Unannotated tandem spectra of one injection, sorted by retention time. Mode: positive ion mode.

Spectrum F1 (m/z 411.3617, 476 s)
55.0548 144
57.0706 370
67.0549 251
69.0705 670
71.0861 420
79.0548 137
81.0703 999
83.0859 297
85.1016 230
91.0544 138
93.0702 389
95.0858 921
97.1015 340
105.0701 400
107.0858 398
109.1014 504
111.1172 189
119.0856 275
121.1014 319
123.1171 257
131.0856 225
133.1011 301
135.1169 273
143.0853 150
145.1013 283
147.1168 302
149.1325 223
157.1011 400
159.1167 367
161.1322 175
163.1480 133
173.1320 165
175.1120 195
187.1481 174
201.1640 126
393.3532 153

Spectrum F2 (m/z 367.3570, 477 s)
55.0550 351
57.0341 35
57.0706 999
64.0130 37
64.0163 245
67.0549 308
69.0705 847
71.0498 69
71.0862 803
79.0547 138
81.0704 614
83.0497 34
83.0860 675
85.1017 454
93.0703 248
95.0859 600
97.0651 234
97.1016 505
105.0702 59
107.0860 303
109.1015 355
111.0808 169
111.1170 230
121.1013 385
123.1168 175
125.0965 129
135.1169 386
137.1324 68
139.1119 152
149.1326 275
153.1275 87
163.1484 178
167.1434 38
177.1643 95
183.1857 93
349.3202 33

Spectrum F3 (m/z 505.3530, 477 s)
67.0548 59
69.0706 40
71.0861 49
81.0704 69
83.0862 24
89.0604 25
93.0705 52
95.0860 71
107.0859 21
109.1015 50
133.1017 23
145.0284 392
177.0547 999
178.0583 48
311.2949 73

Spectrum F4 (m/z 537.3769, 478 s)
179.1043 91
193.1199 70
197.1149 21
211.1305 999
212.1331 50
349.2349 158
367.2455 940
368.2488 111
381.2606 27
537.3774 56

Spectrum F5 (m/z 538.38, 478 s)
179.1041 84
193.1198 88
197.1150 25
211.1305 999
212.1337 157
349.2346 129
350.2391 39
367.2455 838
368.2489 283
381.2603 27
538.3773 24

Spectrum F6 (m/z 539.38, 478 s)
57.0705 29
60.0451 34
69.0705 32
71.0861 26
81.0704 34
83.0860 22
87.0444 23
89.0602 138
95.0858 30
109.1014 25
133.0861 35
179.1041 84
180.1073 47
193.1200 90
194.1232 52
197.1146 25
211.1304 999
212.1339 622
213.1357 90
349.2355 95
350.2384 140
351.2393 42
367.2454 453
368.2489 942
369.2512 252
539.3732 58

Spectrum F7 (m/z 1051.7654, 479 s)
179.1046 43
193.1202 43
211.1309 389
349.2357 203
367.2463 999
368.2494 82
537.3773 261
538.3799 39

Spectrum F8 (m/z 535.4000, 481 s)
57.0710 273
58.0423 48
69.0709 50
71.0866 234
73.0295 160
73.0660 75
80.0555 137
81.0710 44
83.0865 61
85.1024 114
87.0450 160
89.0608 999
90.0642 21
95.0866 43
97.1023 22
102.0684 80
117.0921 24
124.0817 22
133.0869 290
177.1133 46

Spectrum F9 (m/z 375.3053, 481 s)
55.0551 73
57.0707 142
67.0550 32
69.0706 999
70.0740 27
71.0862 39
81.0705 66
83.0862 222
95.0861 79
107.0859 43
109.1017 50
121.1017 28
157.1013 174
159.1167 40
183.1169 37
195.1170 109
197.1328 71
207.1170 48
208.1252 51
209.1325 185
210.1377 26
211.1483 96
221.1321 61
222.1396 39
223.1483 184
234.1399 54
235.1483 188
236.1553 37
237.1641 26
249.1640 569
250.1715 390
251.1793 281
252.1839 26
263.1790 40
291.2114 32
375.3049 408

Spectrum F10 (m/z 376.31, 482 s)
55.0554 66
57.0711 156
67.0554 29
69.0711 999
70.0744 73
81.0710 79
83.0867 226
95.0867 84
107.0866 43
109.1025 45
157.1025 184
158.1055 30
159.1183 38
183.1181 41
195.1184 128
196.1224 34
197.1344 65
207.1186 45
208.1257 46
209.1340 176
210.1386 51
211.1497 100
221.1340 70
222.1405 42
223.1497 169
224.1532 48
234.1420 58
235.1499 175
236.1546 70
249.1656 451
250.1722 436
251.1801 292
252.1846 68
263.1815 29
291.2128 29
376.3107 161

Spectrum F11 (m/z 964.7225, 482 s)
69.0711 43
71.0867 257
73.0660 113
83.0867 38
85.1024 204
87.0453 184
89.0609 999
90.0643 21
97.1025 40
117.0923 65
131.0715 21
133.0871 215
177.1139 33

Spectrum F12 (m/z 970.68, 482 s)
969.6770 999
970.6801 989

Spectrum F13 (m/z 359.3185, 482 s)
55.0554 84
57.0346 92
57.0711 999
67.0554 232
69.0711 246
71.0867 941
75.0454 26
81.0710 410
83.0867 248
85.1023 550
93.0709 21
95.0867 546
97.1025 167
107.0866 22
109.1023 290
111.1182 123
123.1178 102
137.1334 23
229.9473 25
229.9671 29
341.3068 21

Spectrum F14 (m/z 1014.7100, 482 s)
1013.7037 977
1014.7069 999

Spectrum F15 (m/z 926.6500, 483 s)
925.6472 999
926.6506 968

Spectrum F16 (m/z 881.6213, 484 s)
881.6194 999

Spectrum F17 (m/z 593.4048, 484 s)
81.0707 21
83.0112 67
95.0861 44
193.1209 370
253.1421 999
254.1456 58
363.2523 269
364.2565 21
423.2744 242
424.2740 23

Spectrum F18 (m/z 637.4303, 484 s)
81.0706 44
95.0862 51
151.0737 159
193.1206 38
211.1314 575
279.1578 513
283.2637 47
310.3100 39
311.2950 82
321.2055 78
339.2158 999
340.2190 82
381.2619 20
449.2910 82
467.2997 294
473.2367 42
559.2733 182
560.2755 21
587.2644 42

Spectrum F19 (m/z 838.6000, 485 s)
837.5945 999
838.5977 893

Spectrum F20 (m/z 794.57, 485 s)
793.5655 999
794.5689 754

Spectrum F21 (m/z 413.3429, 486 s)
55.0550 66
57.0707 256
67.0550 108
69.0706 248
71.0863 295
79.0548 59
81.0705 699
83.0862 167
85.1018 246
93.0705 195
95.0861 398
97.1018 139
105.0706 31
107.0860 248
109.0654 31
109.1017 196
111.0809 47
111.1173 94
119.0861 40
121.1016 349
123.1173 105
133.1016 96
135.1171 999
136.1202 57
137.1328 59
145.1015 29
147.1171 44
149.1328 238
159.1171 46
161.1327 30
163.1484 307
177.1641 189
191.1798 59
275.2736 228
276.2772 28
367.3351 32

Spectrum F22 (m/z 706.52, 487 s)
705.5134 999
706.5165 939

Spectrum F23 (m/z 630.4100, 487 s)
69.0707 37
79.0548 33
81.0707 47
89.0602 53
93.0702 36
95.0860 45
97.1016 27
107.0854 27
109.1016 37
113.0183 25
120.0862 27
121.1019 33
125.0971 24
133.1023 28
177.0551 45
354.2472 25
441.0364 32
495.1047 31
569.3610 30
630.4058 999

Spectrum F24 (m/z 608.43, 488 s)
117.0340 31
145.0288 381
146.0321 49
177.0551 999
178.0585 161

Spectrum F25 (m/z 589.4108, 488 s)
69.0707 23
117.0341 22
145.0288 286
146.0322 34
177.0551 999
178.0585 140

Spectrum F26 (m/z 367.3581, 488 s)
55.0551 262
57.0342 62
57.0708 999
67.0550 212
69.0707 594
71.0498 33
71.0863 699
79.0548 88
81.0706 481
83.0498 29
83.0863 621
85.0654 63
85.1019 422
93.0706 201
95.0862 445
97.0655 206
97.1018 516
107.0861 234
109.1016 244
111.0812 116
111.1176 193
115.0759 29
121.1018 316
123.1175 117
125.0966 144
125.1331 30
129.0914 31
135.1173 341
137.1331 33
139.1120 129
149.1329 232
153.1280 77
163.1487 133
177.1637 64
191.1799 31
331.3371 25

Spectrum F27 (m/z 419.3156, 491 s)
57.0708 242
67.0549 28
69.0706 44
71.0864 188
81.0705 28
83.0862 49
85.1019 96
89.0604 517
91.0547 35
93.0705 198
95.0860 32
97.1017 33
105.0704 47
107.0862 379
109.1016 41
119.0863 23
121.0653 126
121.1017 31
123.0446 37
123.1173 28
133.0867 89
133.1016 484
134.1048 28
135.1171 178
137.0600 39
151.1120 37
161.0965 493
162.0997 26
179.1071 999
180.1107 57

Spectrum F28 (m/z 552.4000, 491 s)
57.0706 33
71.0862 23
89.0603 77
193.1204 222
194.1236 24
211.1309 999
212.1343 150
363.2509 125
364.2541 53
381.2618 646
382.2653 218

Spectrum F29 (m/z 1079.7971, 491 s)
193.1203 132
211.1309 479
363.2512 233
381.2619 999
382.2651 83
551.3931 282
552.3963 39

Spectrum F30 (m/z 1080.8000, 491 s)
193.1204 147
211.1310 540
212.1344 64
363.2512 236
364.2548 67
381.2620 999
382.2652 276
551.3931 249
552.3965 109

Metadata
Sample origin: Euphorbiaceae
Instrument: Q-Exactive Plus
Study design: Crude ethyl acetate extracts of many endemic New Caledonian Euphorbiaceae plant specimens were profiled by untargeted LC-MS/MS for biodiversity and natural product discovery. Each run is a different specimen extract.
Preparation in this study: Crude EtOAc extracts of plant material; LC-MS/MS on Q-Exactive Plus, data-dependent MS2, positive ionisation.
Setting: New Caledonia
Material: plant crude extract
Method: Q-Exactive Plus, ddMS2, positive mode
Extract: ethyl acetate
Data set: New Caledonian Euphorbiaceae part2
